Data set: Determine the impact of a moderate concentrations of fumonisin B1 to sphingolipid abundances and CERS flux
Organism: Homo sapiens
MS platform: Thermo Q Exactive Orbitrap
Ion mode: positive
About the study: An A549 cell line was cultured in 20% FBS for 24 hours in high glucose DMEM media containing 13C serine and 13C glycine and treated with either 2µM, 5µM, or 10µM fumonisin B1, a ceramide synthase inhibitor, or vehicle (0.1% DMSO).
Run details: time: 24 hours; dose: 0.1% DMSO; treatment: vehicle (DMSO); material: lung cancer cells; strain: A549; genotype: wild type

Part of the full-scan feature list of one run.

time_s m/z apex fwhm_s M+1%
888 829.802 2.3e5 16 -
888 901.648 1.6e5 10 -
889 1409.948 2.9e5 10 -
890 633.582 3.7e5 10 46
890 882.687 3.4e5 7 66
890 886.677 6.1e5 12 38
890 669.623 2.8e5 9 -
891 863.693 1.3e6 12 -
891 865.699 3.0e5 11 -
891 1404.993 6.2e5 9 87
891 920.313 3.0e5 6 87
891 1410.952 2.5e5 8 58
891 1387.966 2.1e5 9 79
892 1005.868 4.6e5 70 -
892 1467.008 2.5e5 8 96
892 881.828 5.0e5 30 -
892 1665.461 2.3e5 6 129
893 689.607 3.7e5 12 -
893 1406.999 2.6e5 9 38
893 831.733 1.7e5 15 -
893 676.661 1.5e5 8 -
893 678.667 2.6e5 6 57
894 693.558 2.9e5 12 47
894 800.682 1.5e5 17 -
895 845.701 1.9e5 14 -
895 688.603 6.5e5 12 -
895 1491.928 1.8e5 8 86
896 1447.964 1.0e6 9 91
896 1425.982 5.6e5 9 81
896 924.739 3.5e5 15 -
896 899.748 2.0e5 10 78
896 689.654 1.6e5 5 -
897 829.726 1.0e6 15 -
897 1469.946 3.6e5 8 85
897 694.635 3.4e5 8 46
897 664.661 3.0e5 6 -
897 647.654 2.8e5 6 -
897 665.664 2.4e5 6 -
897 661.590 2.4e5 15 39
897 656.634 1.7e5 24 -
897 687.646 1.6e5 6 -
897 648.657 7.5e5 6 51
897 666.667 4.8e5 6 50
897 646.650 3.9e5 6 -
897 659.598 1.9e5 9 -
897 699.591 1.9e5 7 -
898 579.535 5.0e5 22 39
898 688.649 3.5e5 6 -
898 944.709 2.5e5 8 62
898 686.643 2.0e5 6 -
898 794.724 1.8e6 15 55
898 922.727 1.6e6 10 63
898 551.504 8.0e5 17 41
898 830.730 5.7e5 16 -
899 883.773 1.6e6 28 59
899 953.834 3.6e5 44 -
899 799.679 3.5e5 13 -
899 523.473 2.4e5 15 40
899 873.695 2.7e5 12 74
901 860.711 3.2e5 12 65
902 949.746 2.2e5 14 -
902 925.747 1.6e5 22 -
902 846.685 1.6e5 6 -
903 1392.993 1.3e6 9 -
903 1419.930 2.5e5 9 83
904 1375.966 4.1e5 9 80
904 948.743 3.3e5 13 -
904 1393.996 1.1e6 9 50
904 1397.948 6.5e5 10 84
904 1431.008 6.1e5 9 77
904 902.810 4.5e5 129 -
904 1413.982 1.7e5 8 91
906 1435.964 2.9e5 9 101
909 901.805 1.4e6 114 -
909 1472.033 1.6e5 10 -
910 750.625 2.0e5 19 -
910 820.848 1.6e5 10 -
910 744.666 1.2e6 17 -
911 892.828 6.4e5 14 -
911 915.766 2.9e5 16 -
911 1453.000 2.2e5 8 -
912 1469.023 1.0e6 9 90
912 1473.979 4.4e5 9 87
912 896.843 7.1e5 16 19
912 745.669 6.3e5 18 30
912 575.503 5.8e5 10 40
912 914.763 4.5e5 16 -
912 608.566 4.2e5 15 47
912 962.818 3.7e5 25 66
912 923.844 2.0e5 13 -
912 856.716 1.8e5 12 -
913 594.551 1.1e6 14 50
913 1445.945 1.0e6 11 93
913 887.730 3.6e5 13 34
913 749.621 3.4e5 19 -
913 1439.935 2.6e5 10 89
913 890.809 1.9e5 34 -
913 984.896 1.7e5 135 67
913 1467.927 4.6e5 10 91
913 994.787 3.0e5 15 -
